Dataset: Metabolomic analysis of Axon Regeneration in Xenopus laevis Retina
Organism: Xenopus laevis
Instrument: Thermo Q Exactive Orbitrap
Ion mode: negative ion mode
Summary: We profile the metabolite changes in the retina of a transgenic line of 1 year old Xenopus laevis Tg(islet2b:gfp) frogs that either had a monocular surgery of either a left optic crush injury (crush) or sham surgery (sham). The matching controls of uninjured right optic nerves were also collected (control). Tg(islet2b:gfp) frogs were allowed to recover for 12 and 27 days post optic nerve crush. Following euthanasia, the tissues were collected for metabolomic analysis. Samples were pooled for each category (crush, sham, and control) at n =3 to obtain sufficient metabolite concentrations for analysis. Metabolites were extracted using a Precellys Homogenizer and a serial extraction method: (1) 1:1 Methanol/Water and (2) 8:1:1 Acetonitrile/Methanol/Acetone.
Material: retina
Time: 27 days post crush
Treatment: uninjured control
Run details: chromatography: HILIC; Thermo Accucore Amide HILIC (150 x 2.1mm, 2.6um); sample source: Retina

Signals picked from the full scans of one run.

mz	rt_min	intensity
84.950	13.52	2.0e4
94.924	13.52	6.1e3
439.684	13.55	2.1e4
148.006	13.55	7.5e3
286.081	13.55	6.9e3
140.912	13.55	6.5e3
177.844	13.55	5.5e3
261.814	13.55	3.4e3
219.845	13.55	3.1e3
256.994	13.55	2.9e3
217.860	13.55	2.5e3
164.836	13.57	3.4e4
186.103	13.57	6.7e3
134.894	13.57	6.7e3
200.119	13.57	6.0e3
203.799	13.57	5.4e3
84.950	13.59	4.0e4
82.971	13.59	3.2e4
102.956	13.59	1.9e4
94.989	13.59	1.2e4
107.993	13.59	7.0e3
257.053	13.59	5.9e3
134.865	13.60	4.6e4
221.852	13.60	3.8e4
193.815	13.60	3.5e4
219.855	13.60	3.4e4
205.839	13.60	3.3e4
136.862	13.60	3.2e4
207.836	13.60	3.2e4
180.972	13.60	3.2e4
127.000	13.60	2.6e4
259.816	13.60	2.1e4
158.846	13.60	2.0e4
248.961	13.60	1.8e4
128.959	13.60	1.7e4
119.034	13.60	1.7e4
187.860	13.60	1.7e4
161.842	13.60	1.5e4
136.861	13.60	1.2e4
209.833	13.60	1.1e4
129.975	13.60	1.1e4
194.988	13.60	9.5e3
170.870	13.60	8.0e3
189.858	13.60	7.7e3
330.964	13.60	7.3e3
262.976	13.60	7.1e3
238.932	13.60	5.8e3
172.867	13.60	5.3e3
196.947	13.60	5.2e3
184.886	13.60	4.4e3
179.841	13.60	4.1e3
87.713	13.60	2.7e3
163.846	13.60	2.6e3
116.971	13.60	2.3e3
188.971	13.60	2.2e3
190.928	13.62	6.8e3
180.899	13.62	6.2e3
204.944	13.62	6.0e3
189.931	13.62	3.2e3
210.061	13.66	4.4e4
218.093	13.66	4.0e4
180.972	13.66	2.4e4
258.047	13.66	2.0e4
381.160	13.66	1.3e4
166.915	13.66	5.8e3
116.927	13.66	4.6e3
118.000	13.66	4.5e3
167.836	13.66	4.4e3
280.070	13.66	3.8e3
244.985	13.66	3.5e3
168.912	13.66	3.1e3
298.943	13.66	2.2e3
256.050	13.67	5.7e4
102.956	13.67	9.8e3
214.135	13.67	6.2e3
190.894	13.67	5.7e3
153.868	13.67	4.3e3
136.891	13.67	3.8e3
144.922	13.67	3.5e3
230.007	13.67	2.6e3
240.005	13.67	2.6e3
211.973	13.67	2.4e3
282.067	13.67	2.3e3
155.865	13.67	2.3e3
118.930	13.67	2.3e3
193.815	13.71	3.1e4
82.971	13.71	2.7e4
107.993	13.71	6.7e3
140.912	13.71	6.4e3
80.974	13.78	2.1e4
82.971	13.80	5.1e4
84.950	13.80	4.8e4
92.927	13.80	2.7e4
102.956	13.80	2.2e4
94.989	13.80	1.7e4
180.972	13.80	1.6e4
158.846	13.80	1.4e4
107.993	13.80	1.1e4
158.990	13.80	7.7e3
96.986	13.80	6.9e3
416.609	13.80	4.6e3
89.023	13.80	4.1e3
217.860	13.80	4.1e3
420.603	13.80	3.1e3
134.864	13.81	4.6e4
186.103	13.81	6.0e3
82.971	13.83	3.5e4
128.959	13.83	1.7e4
96.959	13.83	3.4e3
203.844	13.85	3.0e3
157.872	13.85	2.8e3
218.093	13.87	5.6e4
205.839	13.87	5.5e4
136.862	13.87	4.2e4
235.084	13.87	3.8e4
258.047	13.87	2.6e4
443.678	13.87	2.0e4
123.901	13.87	1.9e4
159.844	13.87	1.8e4
158.846	13.87	1.8e4
223.849	13.87	1.4e4
119.946	13.87	1.1e4
148.006	13.87	1.1e4
155.873	13.87	8.5e3
125.899	13.87	8.1e3
214.135	13.87	7.8e3
177.844	13.87	7.2e3
187.860	13.87	7.2e3
135.970	13.87	6.7e3
256.822	13.87	6.7e3
173.084	13.87	6.5e3
471.710	13.87	6.4e3
383.157	13.87	5.8e3
190.894	13.87	5.4e3
256.994	13.87	4.9e3
169.873	13.87	4.4e3
179.841	13.87	4.3e3
138.859	13.87	4.1e3
279.867	13.87	4.0e3
280.070	13.87	3.7e3
172.867	13.87	3.5e3
409.656	13.87	2.7e3
203.947	13.87	2.5e3
441.681	13.88	3.6e4
439.684	13.88	3.2e4
467.716	13.88	7.9e3
445.676	13.88	7.6e3
222.080	13.88	5.4e3
70.945	13.88	3.4e3
108.901	13.88	3.0e3
96.921	13.88	2.8e3
130.956	13.88	2.4e3
221.852	13.92	5.4e4
219.855	13.92	5.2e4
207.836	13.92	5.1e4
259.816	13.92	4.5e4
180.972	13.92	4.4e4
119.034	13.92	3.1e4
128.959	13.92	3.0e4
102.956	13.92	2.7e4
127.000	13.92	2.6e4
248.960	13.92	2.6e4
161.841	13.92	2.4e4
196.811	13.92	2.4e4
381.160	13.92	1.9e4
136.861	13.92	1.8e4
209.833	13.92	1.8e4
94.924	13.92	1.7e4
129.975	13.92	1.5e4
421.227	13.92	1.5e4
140.912	13.92	1.3e4
194.988	13.92	1.2e4
186.103	13.92	1.2e4
203.799	13.92	1.1e4
142.909	13.92	1.1e4
104.953	13.92	1.0e4
170.943	13.92	1.0e4
166.832	13.92	1.0e4
257.053	13.92	9.8e3
316.948	13.92	8.6e3
182.022	13.92	8.4e3
238.932	13.92	8.4e3
253.827	13.92	8.3e3
116.003	13.92	8.2e3
200.119	13.92	8.1e3
116.927	13.92	8.1e3
413.650	13.92	8.0e3
330.964	13.92	7.9e3
262.976	13.92	7.8e3
258.819	13.92	7.5e3
146.965	13.92	7.1e3
196.946	13.92	7.0e3
113.988	13.92	6.8e3
264.935	13.92	6.3e3
150.886	13.92	6.2e3
152.883	13.92	5.9e3
236.096	13.92	5.9e3
166.834	13.92	5.3e3
261.813	13.92	5.1e3
125.898	13.92	5.1e3
166.836	13.92	5.0e3
118.000	13.92	4.9e3
190.928	13.92	4.6e3
160.915	13.92	4.5e3
189.931	13.92	4.5e3
172.941	13.92	4.3e3
311.169	13.92	4.2e3
465.719	13.92	4.1e3
118.930	13.92	4.0e3
254.997	13.92	3.9e3
298.943	13.92	3.8e3
398.951	13.92	3.7e3
281.864	13.92	3.2e3
233.918	13.92	3.2e3
171.870	13.92	2.9e3
447.673	13.92	2.8e3
473.707	13.92	2.6e3
339.200	13.92	2.5e3
223.798	13.92	2.5e3
88.003	13.92	2.5e3
184.019	13.92	2.4e3
265.851	13.92	2.4e3
181.838	13.92	2.3e3
228.903	13.92	2.2e3
134.894	14.02	1.1e4
169.833	14.02	2.5e3
134.865	14.04	4.4e4
193.815	14.04	3.4e4
221.852	14.04	3.0e4
219.855	14.04	3.0e4
136.862	14.04	2.7e4
259.816	14.04	2.2e4
196.811	14.04	1.5e4
123.901	14.04	1.2e4
136.861	14.04	1.1e4
127.000	14.04	1.0e4
223.849	14.04	9.8e3
421.227	14.04	9.4e3
129.975	14.04	8.8e3
119.946	14.04	8.0e3
163.839	14.04	7.1e3
437.688	14.04	6.6e3
155.873	14.04	6.5e3
116.927	14.04	5.7e3
177.844	14.04	5.1e3
238.932	14.04	4.7e3
261.813	14.04	3.7e3
121.943	14.04	2.6e3
199.035	14.04	2.6e3
94.989	14.18	2.4e3
164.835	14.20	3.6e4
182.022	14.20	4.1e3
134.864	14.25	5.2e4
105.018	14.25	4.6e4
82.971	14.25	3.5e4
134.894	14.25	1.6e4
166.915	14.25	7.8e3
155.865	14.25	5.9e3
222.080	14.25	4.7e3
168.912	14.25	3.5e3
298.096	14.25	2.9e3
230.007	14.25	2.4e3
136.862	14.27	5.6e4
84.950	14.27	5.5e4
180.972	14.27	5.2e4
259.816	14.27	5.1e4
235.084	14.27	4.8e4
119.034	14.27	3.4e4
92.927	14.27	3.3e4
92.006	14.27	3.3e4
441.681	14.27	3.3e4
161.841	14.27	3.1e4
128.959	14.27	3.1e4
127.000	14.27	3.0e4
159.844	14.27	3.0e4
123.901	14.27	3.0e4
439.684	14.27	2.6e4
421.227	14.27	2.6e4
248.960	14.27	2.5e4
102.956	14.27	2.4e4
381.160	14.27	2.3e4
223.849	14.27	2.2e4
209.833	14.27	2.0e4
136.861	14.27	1.9e4
94.924	14.27	1.9e4
129.975	14.27	1.8e4
140.912	14.27	1.8e4
214.135	14.27	1.7e4
443.678	14.27	1.6e4
119.946	14.27	1.6e4
125.899	14.27	1.5e4
91.001	14.27	1.5e4
116.003	14.27	1.5e4
158.846	14.27	1.5e4
148.006	14.27	1.4e4
116.927	14.27	1.4e4
142.909	14.27	1.4e4
286.081	14.27	1.3e4
186.103	14.27	1.3e4
93.007	14.27	1.3e4
437.688	14.27	1.3e4
135.970	14.27	1.2e4
188.897	14.27	1.2e4
155.873	14.27	1.1e4
194.988	14.27	1.1e4
146.965	14.27	1.1e4
200.119	14.27	1.1e4
469.713	14.27	1.1e4
125.898	14.27	1.1e4
153.868	14.27	1.1e4
170.943	14.27	1.1e4
150.886	14.27	1.0e4
467.716	14.27	1.0e4
316.948	14.27	9.9e3
163.838	14.27	9.8e3
104.953	14.27	9.7e3
144.923	14.27	9.5e3
253.827	14.27	9.5e3
177.844	14.27	9.1e3
262.976	14.27	9.1e3
190.894	14.27	8.9e3
280.070	14.27	8.6e3
330.964	14.27	8.4e3
238.932	14.27	8.4e3
167.931	14.27	8.2e3
94.989	14.27	8.2e3
256.822	14.27	8.0e3
152.883	14.27	7.9e3
236.096	14.27	7.8e3
258.819	14.27	7.6e3
196.947	14.27	7.6e3
118.000	14.27	7.6e3
250.112	14.27	7.5e3
166.834	14.27	7.4e3
179.841	14.27	7.4e3
138.859	14.27	7.3e3
121.943	14.27	7.1e3
199.035	14.27	6.9e3
166.836	14.27	6.9e3
197.038	14.27	6.8e3
261.813	14.27	6.7e3
278.073	14.27	6.5e3
445.676	14.27	6.4e3
264.935	14.27	6.4e3
471.710	14.27	6.4e3
158.990	14.27	6.4e3
173.084	14.27	6.1e3
118.930	14.27	6.1e3
325.185	14.27	5.9e3
166.832	14.27	5.8e3
70.945	14.27	5.7e3
256.994	14.27	5.6e3
384.936	14.27	5.3e3
311.169	14.27	5.3e3
144.034	14.27	5.2e3
203.844	14.27	5.0e3
254.997	14.27	5.0e3
108.901	14.27	4.8e3
231.071	14.27	4.8e3
228.994	14.27	4.5e3
169.873	14.27	4.5e3
88.003	14.27	4.4e3
150.941	14.27	4.2e3
127.896	14.27	4.1e3
181.837	14.27	4.0e3
209.061	14.27	3.9e3
179.840	14.27	3.9e3
146.031	14.27	3.9e3
332.922	14.27	3.9e3
174.955	14.27	3.8e3
172.941	14.27	3.7e3
465.719	14.27	3.7e3
72.942	14.27	3.6e3
179.902	14.27	3.6e3
184.019	14.27	3.5e3
189.931	14.27	3.5e3
298.943	14.27	3.5e3
224.077	14.27	3.3e3
158.938	14.27	3.3e3
163.988	14.27	3.2e3
168.831	14.27	3.2e3
96.921	14.27	3.2e3
145.949	14.27	3.1e3
344.979	14.27	3.1e3
217.860	14.27	3.1e3
157.871	14.27	3.0e3
258.991	14.27	2.8e3
120.927	14.27	2.8e3
282.067	14.27	2.7e3
339.200	14.27	2.7e3
169.928	14.27	2.6e3
284.081	14.27	2.6e3
96.986	14.27	2.6e3
215.868	14.27	2.5e3
260.816	14.27	2.5e3
189.857	14.27	2.5e3
115.003	14.27	2.5e3
228.903	14.27	2.5e3
342.681	14.27	2.4e3
110.898	14.27	2.4e3
